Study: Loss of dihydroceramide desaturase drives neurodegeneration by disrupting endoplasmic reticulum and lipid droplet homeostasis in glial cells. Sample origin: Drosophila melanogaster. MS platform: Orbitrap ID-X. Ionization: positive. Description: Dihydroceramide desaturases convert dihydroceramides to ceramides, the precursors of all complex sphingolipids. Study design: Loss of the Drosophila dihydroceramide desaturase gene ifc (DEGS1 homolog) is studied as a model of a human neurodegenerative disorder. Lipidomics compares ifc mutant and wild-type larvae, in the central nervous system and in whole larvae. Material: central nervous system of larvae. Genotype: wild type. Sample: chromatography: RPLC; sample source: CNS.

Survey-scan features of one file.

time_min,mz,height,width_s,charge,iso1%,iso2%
3.48,566.847,3.0e5,1,-,-,-
3.48,203.086,2.6e5,3,-,-,-
3.48,962.737,2.5e5,1,-,-,-
3.48,258.279,7.4e4,3,-,-,-
3.49,632.473,1.9e5,4,1,40,-
3.49,660.505,1.3e5,4,1,34,-
3.49,590.426,1.1e5,4,-,-,-
3.49,453.221,4.7e4,3,-,-,-
3.49,198.953,1.2e5,6,-,-,-
3.49,600.342,7.3e4,3,-,-,-
3.49,793.886,4.7e4,2,-,-,-
3.49,448.291,4.5e4,3,-,-,-
3.49,551.885,4.3e4,5,-,-,-
3.50,268.104,1.1e5,14,-,-,-
3.50,427.829,7.8e4,3,-,-,-
3.50,282.905,6.2e4,2,-,-,-
3.52,604.465,4.5e4,6,-,-,-
3.53,478.293,1.3e5,6,1,21,-
3.53,1254.737,4.3e4,3,-,-,-
3.54,1452.681,4.2e4,2,-,-,-
3.55,742.810,9.3e4,3,-,-,-
3.55,969.849,8.2e4,7,-,-,-
3.55,1320.682,7.2e4,3,-,-,-
3.55,1138.704,6.9e4,2,-,-,-
3.55,1145.813,6.7e4,2,-,-,-
3.55,279.093,6.5e4,6,-,-,-
3.55,918.773,6.0e4,2,-,-,-
3.55,1298.699,5.4e4,4,-,-,-
3.55,1123.830,5.4e4,4,-,-,-
3.55,762.557,5.0e4,2,-,-,-
3.55,793.886,5.0e4,3,-,-,-
3.55,264.899,5.0e4,3,-,-,-
3.55,1299.793,4.8e4,6,-,-,-
3.56,546.400,2.4e5,2,1,43,-
3.56,488.377,1.0e5,3,-,-,-
3.56,598.453,9.7e4,3,-,-,-
3.56,403.233,9.1e4,4,1,22,-
3.56,460.269,7.8e4,3,1,35,-
3.56,520.340,6.9e4,5,-,-,-
3.56,574.395,6.1e4,3,-,-,-
3.56,574.432,5.4e4,3,-,-,-
3.56,548.380,5.4e4,3,-,-,-
3.56,573.411,4.3e4,2,-,-,-
3.59,603.793,1.2e5,2,-,-,-
3.59,757.775,9.5e4,2,-,-,-
3.59,1320.683,7.5e4,2,-,-,-
3.59,810.686,7.5e4,3,-,-,-
3.59,1056.790,6.8e4,2,-,-,-
3.59,694.780,6.4e4,3,-,-,-
3.59,990.737,6.3e4,2,-,-,-
3.59,271.917,6.0e4,2,-,-,-
3.59,415.212,5.9e4,6,-,-,-
3.59,830.739,5.0e4,3,-,-,-
3.59,1116.721,4.6e4,4,-,-,-
3.59,1182.665,4.5e4,3,-,-,-
3.59,933.739,4.5e4,3,-,-,-
3.60,359.207,1.2e5,3,-,-,-
3.60,198.953,9.8e4,2,-,-,-
3.60,630.479,8.9e4,2,-,-,-
3.60,210.134,8.4e4,2,-,-,-
3.60,718.531,5.4e4,4,-,-,-
3.60,354.940,5.4e4,1,-,-,-
3.60,371.316,4.1e4,2,-,-,-
3.61,502.374,3.2e5,2,1,17,-
3.61,515.369,1.6e5,2,-,-,-
3.61,529.384,8.7e4,2,-,-,-
3.61,530.405,7.4e4,2,1,23,-
3.61,453.221,7.3e4,2,-,-,-
3.61,514.374,4.7e4,6,-,-,-
3.61,204.089,4.6e4,3,-,-,-
3.61,335.279,4.3e4,3,-,-,-
3.63,488.379,2.6e5,3,-,-,-
3.63,488.337,2.5e5,3,-,-,-
3.63,198.953,1.2e5,3,-,-,-
3.63,814.773,1.0e5,3,-,-,-
3.63,638.809,9.9e4,3,-,-,-
3.63,456.837,8.5e4,2,-,-,-
3.63,1276.717,8.0e4,2,-,-,-
3.63,674.505,6.5e4,9,-,-,-
3.63,1474.662,6.2e4,3,-,-,-
3.63,801.739,4.6e4,3,-,-,-
3.63,750.831,4.3e4,5,-,-,-
3.63,1101.848,4.3e4,2,-,-,-
3.64,947.866,1.1e5,3,-,-,-
3.64,925.884,8.7e4,3,-,-,-
3.64,550.869,6.4e4,2,-,-,-
3.64,408.893,6.4e4,3,-,-,-
3.64,1123.830,5.9e4,3,-,-,-
3.64,273.917,5.8e4,2,-,-,-
3.64,1452.681,5.6e4,3,-,-,-
3.64,1145.812,5.6e4,3,-,-,-
3.64,406.854,4.8e4,2,-,-,-
3.64,227.175,4.8e4,2,-,-,-
3.64,374.905,4.6e4,3,-,-,-
3.66,233.190,5.0e4,8,-,-,-
3.66,946.772,2.2e5,3,-,-,-
3.66,1078.772,1.3e5,3,-,-,-
3.66,749.921,1.2e5,1,-,-,-
3.66,1144.717,1.1e5,1,-,-,-
3.66,1276.717,9.0e4,1,-,-,-
3.66,202.925,8.0e4,1,-,-,-
3.66,1298.699,7.5e4,3,-,-,-
3.66,1320.681,7.3e4,3,-,-,-
3.66,990.736,6.9e4,3,-,-,-
3.66,1254.735,6.4e4,1,-,-,-
3.66,1138.702,6.1e4,1,-,-,-
3.66,1116.722,6.0e4,1,-,-,-
3.66,1056.790,5.9e4,1,-,-,-
3.66,1166.699,5.7e4,1,-,-,-
3.66,574.868,5.5e4,1,-,-,-
3.66,984.720,5.4e4,1,-,-,-
3.66,955.720,4.7e4,1,-,-,-
3.66,1336.649,4.1e4,5,-,-,-
3.67,315.180,2.8e5,5,1,18,-
3.67,471.343,7.0e4,5,-,-,-
3.67,486.379,5.5e4,5,1,28,-
3.68,465.261,2.6e5,5,1,28,6
3.68,458.348,1.5e5,5,1,25,-
3.69,447.341,1.1e5,6,-,-,-
3.69,277.216,6.2e4,7,-,-,-
3.71,426.322,8.2e4,7,-,-,-
3.71,271.917,5.7e4,2,-,-,-
3.73,418.353,3.0e5,6,1,25,3
3.73,355.284,2.5e5,8,1,22,-
3.73,586.453,1.4e5,10,1,41,-
3.73,421.235,1.2e5,5,-,-,-
3.73,414.321,1.2e5,3,-,-,-
3.73,442.353,4.2e4,7,1,29,-
3.76,478.293,1.8e5,5,1,25,-
3.76,361.235,1.4e5,5,1,20,-
3.76,427.361,9.4e4,5,-,-,-
3.76,386.317,8.9e4,5,-,-,-
3.76,339.253,8.3e4,4,1,20,-
3.76,427.316,6.3e4,4,-,-,-
3.76,441.332,5.3e4,2,-,-,-
3.76,358.286,5.2e4,4,-,-,-
3.77,524.298,5.0e4,6,1,28,-
3.78,227.128,3.3e5,4,1,13,-
3.78,382.295,9.7e4,5,1,30,22
3.78,330.337,7.7e4,7,1,21,-
3.78,377.209,4.4e4,5,1,26,-
3.79,426.358,3.1e5,5,-,-,-
3.79,412.342,2.0e5,5,1,26,4
3.79,427.265,6.9e4,7,3,73,-
3.79,440.374,6.8e4,5,-,-,-
3.79,1279.778,5.7e4,8,-,-,-
3.79,434.855,5.3e4,30,-,-,-
3.79,428.355,4.5e4,2,-,-,-
3.79,1276.718,4.1e4,7,-,-,-
3.79,641.396,9.5e4,8,-,-,-
3.79,1122.736,7.1e4,76,-,-,-
3.81,640.393,3.1e5,8,2,80,-
3.81,542.426,1.5e5,9,-,-,-
3.81,225.207,5.2e4,22,-,-,-
3.81,570.458,4.5e4,15,1,29,-
3.81,1280.782,4.0e4,7,1,38,-
3.83,543.430,4.5e4,9,-,-,-
3.84,363.220,5.6e4,4,1,20,-
3.91,526.431,6.0e4,16,-,-,-
3.91,498.400,1.7e5,11,1,26,-
3.91,326.378,1.1e5,7,1,24,-
3.94,482.405,9.3e4,14,-,-,-
3.94,595.318,4.7e4,6,1,33,-
3.96,454.374,1.7e5,12,1,26,5
3.96,418.353,8.5e4,5,1,24,-
3.96,355.284,6.3e4,5,1,19,-
4.04,438.379,1.5e5,12,1,27,-
4.04,410.348,1.1e5,12,1,21,-
4.04,810.558,4.7e4,7,1,47,-
4.10,394.353,1.6e5,11,1,25,-
4.10,766.531,7.2e4,7,1,42,-
4.10,560.379,4.3e4,4,1,28,-
4.15,418.353,3.1e5,5,1,26,3
4.15,355.284,1.6e5,5,1,22,-
4.15,722.505,1.1e5,7,1,40,12
4.22,678.479,1.4e5,7,1,40,10
4.24,592.327,6.5e4,6,1,42,-
4.26,634.374,5.9e4,6,1,35,-
4.28,253.239,4.7e4,12,1,17,-
4.30,634.453,1.7e5,7,1,35,9
4.30,496.340,1.5e5,6,-,-,-
4.34,225.207,8.2e4,16,1,13,-
4.36,522.356,4.7e4,6,1,28,-
4.36,590.426,1.8e5,7,1,36,7
4.36,850.543,8.4e4,6,1,56,15
4.38,425.775,5.7e4,6,2,49,-
4.47,546.400,1.5e5,8,1,35,7
4.47,574.431,4.4e4,8,1,41,-
4.54,502.374,1.5e5,7,1,32,-
4.54,530.405,8.4e4,7,1,38,-
4.54,600.468,5.7e4,27,-,-,-
4.58,556.442,7.1e4,29,1,32,-
4.60,480.309,1.3e5,6,1,23,-
4.63,486.379,6.7e4,10,1,29,-
4.69,458.348,4.6e4,11,-,-,-
4.70,512.416,8.3e4,29,1,30,-
4.70,442.353,4.3e4,7,1,26,-
4.71,522.356,1.2e5,6,1,26,-
4.79,496.421,5.2e4,31,-,-,-
4.79,632.437,4.0e4,5,1,38,-
